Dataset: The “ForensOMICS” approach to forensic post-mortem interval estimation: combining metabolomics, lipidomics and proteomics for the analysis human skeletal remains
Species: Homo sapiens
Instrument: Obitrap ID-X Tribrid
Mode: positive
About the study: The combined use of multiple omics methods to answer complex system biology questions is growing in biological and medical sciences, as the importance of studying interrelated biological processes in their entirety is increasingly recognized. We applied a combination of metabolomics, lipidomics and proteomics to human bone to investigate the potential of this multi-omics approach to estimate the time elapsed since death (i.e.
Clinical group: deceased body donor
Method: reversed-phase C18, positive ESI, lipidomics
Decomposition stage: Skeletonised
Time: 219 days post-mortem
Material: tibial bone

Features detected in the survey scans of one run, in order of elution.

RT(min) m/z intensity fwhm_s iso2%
5.29 1185.8453 1.8e5 15 -
5.29 558.4473 1.8e5 7 -
5.29 607.4567 1.6e5 9 -
5.31 1045.6711 1.7e5 7 -
5.32 419.3523 2.3e5 6 -
5.34 1033.6724 5.4e5 6 -
5.34 1078.7294 3.6e5 5 -
5.34 651.4551 3.5e5 2 -
5.34 641.7766 2.9e5 2 -
5.34 1141.8197 2.6e5 4 -
5.34 461.3633 2.5e5 6 -
5.34 1055.6540 2.2e5 5 -
5.34 776.6245 2.2e5 7 -
5.34 805.6596 2.1e5 6 -
5.34 627.4355 2.1e5 9 -
5.34 1019.6569 1.9e5 5 -
5.34 908.6496 1.7e5 14 -
5.34 566.4773 1.7e5 4 -
5.37 826.5792 1.8e5 7 -
5.38 743.5653 2.6e5 5 -
5.38 827.5849 2.1e5 9 -
5.38 745.5880 1.9e5 16 -
5.41 769.5810 4.7e5 7 15
5.41 820.6866 2.6e5 11 -
5.42 698.5671 2.5e5 7 -
5.45 554.0586 5.6e5 5 -
5.45 994.7496 1.9e5 4 -
5.47 604.5038 6.4e5 6 -
5.47 730.5347 4.1e5 8 -
5.47 1095.7076 2.6e5 7 -
5.47 1170.8545 1.7e5 8 -
5.48 562.4821 4.3e5 7 -
5.49 700.5561 2.9e5 5 -
5.49 821.6900 1.9e5 8 -
5.49 968.1647 1.9e5 13 -
5.49 740.5005 1.7e5 5 -
5.52 469.3636 7.2e5 8 -
5.53 915.7398 3.8e5 5 -
5.53 465.3776 2.1e5 8 -
5.54 562.5185 3.1e5 10 -
5.55 539.0491 7.3e5 3 -
5.55 524.7083 3.7e5 53 -
5.55 470.3682 3.2e5 7 -
5.55 910.1218 2.4e5 3 -
5.55 514.8779 1.8e5 10 -
5.55 492.8650 1.8e5 5 -
5.55 461.3636 1.7e5 9 -
5.55 508.4566 1.7e5 8 -
5.56 641.5451 7.3e5 6 -
5.56 504.4410 5.1e5 6 -
5.56 790.6397 2.9e5 6 -
5.57 818.6715 5.0e5 8 -
5.57 793.0636 4.5e5 5 -
5.57 414.4308 2.1e5 6 -
5.65 1033.6734 2.1e5 6 -
5.67 506.4563 4.1e5 6 -
5.67 383.3313 3.9e5 5 -
5.67 524.4672 3.7e5 5 -
5.67 546.4488 2.6e5 6 -
5.67 514.3755 2.2e5 8 -
5.67 932.1364 1.8e5 8 -
5.69 622.1041 7.5e5 12 -
5.69 576.4646 5.3e5 5 -
5.69 636.4451 4.7e5 8 -
5.69 597.7504 4.7e5 7 -
5.69 509.6984 3.4e5 12 -
5.69 392.3738 3.3e5 5 -
5.69 379.3615 3.3e5 7 -
5.69 511.4396 2.7e5 7 -
5.69 525.0425 2.4e5 40 -
5.69 909.6207 2.1e5 23 -
5.69 602.9436 1.9e5 15 -
5.69 555.4653 1.9e5 7 -
5.69 727.5272 1.9e5 4 -
5.69 365.3457 1.9e5 8 -
5.69 946.6529 1.8e5 5 -
5.69 550.5188 1.7e5 9 -
5.69 677.5583 1.7e5 8 -
5.69 637.5507 1.6e5 5 -
5.69 531.4073 4.1e5 5 -
5.69 536.5030 2.6e5 6 -
5.69 696.0110 1.9e5 11 -
5.69 881.1152 1.8e5 13 -
5.69 783.5613 1.7e5 4 -
5.70 534.3868 4.5e5 8 -
5.70 537.5065 2.4e5 3 -
5.70 686.5043 1.9e5 8 -
5.70 680.8058 1.9e5 18 -
5.70 837.0892 1.8e5 8 -
5.71 544.4930 3.5e5 5 -
5.74 419.3522 6.1e5 6 -
5.74 866.5976 2.8e5 3 -
5.78 653.5092 3.0e5 7 -
5.78 613.0950 1.7e5 8 -
5.82 883.6162 2.0e5 8 -
5.85 882.6131 3.9e5 9 -
5.86 578.4127 5.1e5 18 -
5.86 564.0707 2.2e5 11 -
5.86 578.7467 2.0e5 20 -
5.92 782.5683 4.2e5 7 34
5.94 709.5441 2.2e5 5 -
5.94 718.0235 2.1e5 7 -
5.94 1047.7080 1.9e5 7 -
5.94 680.8053 1.7e5 11 -
5.95 672.5557 7.3e5 5 -
5.95 636.4450 5.8e5 3 -
5.95 858.6002 5.7e5 11 -
5.95 554.4618 5.1e5 6 -
5.95 651.4547 3.7e5 9 -
5.95 585.4401 3.5e5 6 -
5.95 1097.7937 3.3e5 10 -
5.95 642.5132 3.1e5 5 -
5.95 392.3374 3.1e5 12 -
5.95 844.5848 3.1e5 10 -
5.95 656.4535 2.8e5 7 -
5.95 708.5404 2.7e5 7 -
5.95 804.6022 2.7e5 10 -
5.95 630.5094 2.6e5 4 -
5.95 1185.8486 2.6e5 11 -
5.95 619.4385 2.6e5 6 -
5.95 1170.8533 2.3e5 6 -
5.95 744.5516 2.3e5 8 -
5.95 609.4871 2.3e5 5 -
5.95 463.3430 2.2e5 25 -
5.95 602.9432 2.2e5 10 -
5.95 805.5720 2.1e5 19 -
5.95 696.0109 2.1e5 6 -
5.95 705.5127 2.0e5 7 -
5.95 762.0496 1.9e5 10 -
5.95 1038.7766 1.9e5 10 -
5.95 651.9849 1.9e5 11 -
5.95 378.3211 1.9e5 36 -
5.95 673.9979 1.9e5 5 -
5.95 612.4677 1.8e5 16 -
5.95 745.5861 1.8e5 29 -
5.95 504.3673 1.8e5 7 -
5.95 686.5398 1.7e5 5 -
5.95 823.0737 1.7e5 25 -
5.96 806.6713 5.5e5 6 -
5.96 553.7243 4.5e5 7 -
5.96 511.4394 2.8e5 9 -
5.96 550.9200 2.0e5 10 -
5.97 660.9852 4.8e5 11 -
5.97 968.1644 2.6e5 33 -
5.97 932.1363 1.9e5 6 -
5.99 580.4288 3.9e5 28 -
5.99 946.1513 3.4e5 5 -
5.99 859.1020 2.3e5 6 -
5.99 1160.7892 2.1e5 5 -
5.99 778.6404 2.1e5 7 -
5.99 1183.8642 2.0e5 6 -
5.99 1126.8282 1.8e5 14 -
6.00 695.5092 2.0e5 10 -
6.00 607.4573 1.7e5 18 -
6.00 695.1462 1.7e5 10 -
6.00 587.4216 1.7e5 9 -
6.02 706.5378 1.7e5 9 -
6.02 741.5487 1.7e5 6 -
6.04 533.7174 7.9e5 32 -
6.04 708.5763 5.6e5 6 -
6.04 728.5869 4.0e5 11 -
6.04 660.5177 3.2e5 10 -
6.04 487.3606 3.1e5 3 -
6.04 561.5347 2.6e5 8 -
6.04 848.6293 2.4e5 3 -
6.04 612.5033 2.4e5 12 -
6.04 967.6624 2.4e5 9 -
6.04 512.5185 2.4e5 5 -
6.04 835.6187 2.3e5 21 -
6.04 520.4719 2.1e5 4 -
6.04 740.0372 2.1e5 6 -
6.04 561.3966 1.7e5 6 -
6.05 764.6248 4.5e5 6 -
6.05 519.7112 2.4e5 26 -
6.05 450.4105 2.2e5 4 -
6.05 531.3865 2.0e5 4 -
6.05 575.4123 1.9e5 11 -
6.06 583.4095 3.7e5 13 -
6.06 747.5984 1.9e5 6 -
6.08 677.4938 2.2e5 9 -
6.08 766.6390 2.0e5 6 -
6.10 583.7434 2.0e5 3 -
6.11 676.4902 7.1e5 7 -
6.11 910.1226 2.0e5 18 -
6.11 514.3913 1.9e5 8 -
6.11 810.5846 1.8e5 4 -
6.13 564.5341 7.1e5 18 -
6.13 582.5447 2.7e5 6 -
6.13 695.5106 1.6e5 4 -
6.14 519.3765 4.7e5 13 -
6.14 690.5299 3.0e5 6 -
6.14 528.4979 2.5e5 6 -
6.14 537.4871 2.4e5 6 -
6.14 395.3311 2.1e5 6 -
6.14 656.4535 2.0e5 6 -
6.14 534.7204 1.8e5 9 -
6.14 1061.7250 1.8e5 7 -
6.14 622.7727 1.7e5 13 -
6.14 504.7022 2.6e5 6 -
6.17 924.2681 7.6e5 5 -
6.17 925.2685 7.3e5 5 46
6.17 952.2989 6.1e5 3 81
6.17 470.8521 2.3e5 14 -
6.17 504.3670 2.3e5 12 -
6.17 519.4521 2.2e5 5 -
6.17 628.6131 2.2e5 5 -
6.17 617.5970 2.1e5 6 -
6.17 1083.7052 1.6e5 4 -
6.17 931.6336 1.6e5 15 -
6.18 611.5350 3.3e5 6 -
6.19 854.5737 1.8e5 6 -
6.22 844.0833 6.5e5 3 -
6.22 568.4002 5.9e5 9 -
6.22 923.6366 5.5e5 5 -
6.22 1052.7651 5.4e5 3 -
6.22 587.5501 4.6e5 5 -
6.22 651.4837 3.0e5 11 -
6.22 666.4666 2.9e5 4 -
6.22 478.4617 2.9e5 3 -
6.22 496.4724 2.9e5 5 -
6.22 835.6189 2.8e5 18 -
6.22 536.4031 2.6e5 8 -
6.22 801.0607 2.6e5 8 -
6.22 632.6079 2.6e5 8 -
6.22 740.0371 2.2e5 10 -
6.22 946.6529 2.0e5 25 -
6.22 683.4997 1.8e5 5 -
6.22 888.6115 1.8e5 8 -
6.22 674.4991 1.7e5 5 -
6.22 626.5709 1.7e5 5 -
6.22 538.5343 1.7e5 9 -
6.23 636.7794 4.8e5 12 -
6.23 593.0873 4.6e5 16 -
6.24 514.3752 2.0e5 8 -
6.25 590.5154 6.2e5 7 -
6.25 881.1147 1.9e5 10 -
6.27 628.5864 2.7e5 6 -
6.28 858.6008 7.4e5 4 -
6.28 602.4420 7.0e5 12 -
6.28 901.6234 6.3e5 3 -
6.28 783.5960 4.8e5 8 -
6.28 469.3612 4.8e5 14 -
6.28 607.7630 4.6e5 10 -
6.28 483.8781 4.4e5 20 -
6.28 702.5013 4.3e5 30 -
6.28 793.0632 4.3e5 19 -
6.28 744.2598 3.6e5 5 36
6.28 637.1137 3.4e5 7 -
6.28 834.7025 2.8e5 9 -
6.28 511.4392 2.8e5 7 -
6.28 539.7179 2.8e5 3 -
6.28 696.5764 2.7e5 7 -
6.28 572.4628 2.7e5 14 -
6.28 859.1016 2.6e5 10 -
6.28 627.4361 2.6e5 8 -
6.28 578.7466 2.6e5 13 -
6.28 727.5270 2.5e5 10 -
6.28 704.5418 2.4e5 2 -
6.28 630.4763 2.4e5 3 -
6.28 583.5288 2.0e5 5 -
6.28 739.5358 1.9e5 6 -
6.28 695.5099 1.8e5 2 -
6.28 968.6668 1.6e5 9 -
6.29 368.3891 2.9e5 4 -
6.30 735.5980 2.8e5 9 -
6.31 1109.7227 1.7e5 7 -
6.31 627.7702 1.6e5 20 -
6.32 750.5473 3.6e5 5 -
6.33 1110.7266 1.9e5 6 -
6.34 506.3925 2.6e5 7 -
6.34 392.3737 3.4e5 7 -
6.34 710.5558 3.2e5 6 -
6.34 569.0683 3.0e5 4 -
6.34 752.6240 2.4e5 8 -
6.34 546.4299 2.3e5 6 -
6.34 564.0710 2.1e5 7 -
6.34 751.5512 2.0e5 6 -
6.34 542.4245 1.8e5 7 -
6.34 614.5485 1.8e5 23 -
6.34 686.4705 1.7e5 16 -
6.34 378.3209 1.7e5 12 -
6.34 365.3457 1.7e5 17 -
6.35 656.5287 6.5e5 6 -
6.35 1008.7393 4.9e5 11 -
6.35 922.6660 3.0e5 6 -
6.35 744.5823 2.9e5 13 -
6.35 672.5525 2.6e5 5 -
6.35 531.3865 2.2e5 10 -
6.35 967.6631 2.2e5 15 -
6.35 909.6229 2.1e5 10 -
6.35 790.5502 2.0e5 5 -
6.35 866.5977 1.6e5 19 -
6.36 862.6214 2.6e5 5 -
6.36 642.5137 1.7e5 16 -
6.37 901.5822 2.0e5 4 -
6.39 722.5915 6.6e5 9 -
6.39 445.3787 5.2e5 6 -
6.39 832.6870 2.4e5 6 -
6.39 677.5058 2.0e5 5 -
6.41 525.0430 2.0e5 7 -
6.41 443.3361 1.9e5 13 -
6.42 793.5425 1.7e5 3 -
6.43 698.5128 1.7e5 5 -
6.44 721.5851 3.5e5 6 -
6.45 733.5528 5.4e5 8 -
6.45 542.5137 3.5e5 6 -
6.45 767.5620 3.3e5 5 -
6.45 1029.7277 3.1e5 4 -
6.45 613.5657 3.0e5 6 -
6.45 577.5185 2.7e5 4 -
6.45 749.5351 2.2e5 6 -
6.45 710.5665 2.1e5 5 -
6.45 821.6042 1.9e5 12 -
6.45 794.5867 1.6e5 6 -
6.46 682.5733 2.1e5 7 -
6.48 766.5585 6.9e5 5 -
6.48 1192.8001 4.8e5 5 -
6.48 676.4900 3.8e5 7 -
6.48 793.5760 2.5e5 8 -
6.48 575.4123 2.2e5 18 -
6.48 782.5681 2.2e5 6 -
6.48 691.5082 1.7e5 6 -
6.48 868.5897 1.7e5 8 -
6.48 651.4838 1.7e5 15 -
6.49 798.6148 3.8e5 7 -
6.49 411.3624 1.9e5 6 -
6.51 797.6116 8.0e5 6 -
6.51 848.7180 4.8e5 7 -
6.51 444.3325 2.1e5 3 -
6.51 1104.8262 1.8e5 7 -
6.53 766.6405 4.6e5 7 -
6.54 795.6733 6.0e5 5 -
6.54 749.6139 4.9e5 5 -
6.54 777.6358 4.1e5 6 -
6.54 693.5532 2.2e5 7 -
6.55 724.5050 3.4e5 6 -
6.55 528.4378 2.7e5 11 -
6.56 739.5367 1.7e5 11 -
6.57 492.8653 2.0e5 23 -
6.57 627.7697 1.7e5 6 -
6.59 514.3912 2.0e5 6 -
6.60 598.0851 3.7e5 7 -
6.60 733.5849 2.8e5 6 -
6.60 463.3429 2.3e5 5 -
6.60 693.6132 2.3e5 8 -
6.60 700.2337 2.1e5 5 -
6.60 514.4216 1.8e5 7 -
6.60 534.7207 1.8e5 24 -
6.60 542.4249 1.6e5 30 -
6.61 524.3745 4.5e5 4 -
6.61 583.4103 4.3e5 9 -
6.61 504.3668 1.9e5 16 -
6.61 613.0948 1.7e5 20 -
6.63 592.4189 7.1e5 21 -
6.63 364.3422 6.6e5 19 -
6.63 660.9854 6.1e5 33 -
6.63 568.4001 6.0e5 4 -
6.63 448.3375 4.8e5 8 -
6.63 422.3482 4.7e5 6 -
6.63 432.2803 4.6e5 8 -
6.63 637.1136 4.5e5 3 -
6.63 594.9460 4.4e5 10 -
6.63 558.4720 3.9e5 4 -
6.63 510.0332 3.2e5 7 -
6.63 536.4030 3.2e5 33 -
6.63 601.6024 3.1e5 5 -
6.63 651.7891 2.9e5 6 -
6.63 967.6626 2.8e5 5 -
6.63 497.3878 2.7e5 19 -
6.63 378.3309 2.6e5 4 -
6.63 673.9972 2.5e5 6 -
6.63 552.4827 2.4e5 14 -
6.63 932.1358 2.4e5 6 -
6.63 508.4566 2.3e5 20 -
6.63 580.9306 2.1e5 5 -
6.63 531.3864 2.1e5 14 -
6.63 578.7465 2.0e5 33 -
6.63 727.5269 1.9e5 17 -
6.63 511.4032 1.8e5 4 -
6.63 730.5308 1.7e5 34 -
6.64 846.7022 2.8e5 7 -
6.64 694.6168 1.6e5 7 -
6.65 710.5922 2.4e5 7 -
6.66 385.3469 5.4e5 5 -
6.66 538.4460 2.4e5 4 -
6.66 856.5892 2.0e5 11 -
6.66 651.9849 1.9e5 21 -
6.69 523.4144 1.9e5 7 -
6.70 664.5269 2.6e5 6 -
6.71 661.5262 2.2e5 8 -
6.72 624.9562 2.6e5 5 -
6.72 695.1466 1.9e5 5 -
6.73 578.0778 6.8e5 28 -
6.73 665.5818 3.3e5 5 -
6.73 506.3927 2.7e5 10 -
6.73 539.7182 2.4e5 12 -
6.73 661.4875 1.7e5 3 -
6.74 537.5348 6.3e5 6 -
6.74 736.6078 6.1e5 6 -
6.74 636.7794 5.1e5 6 -
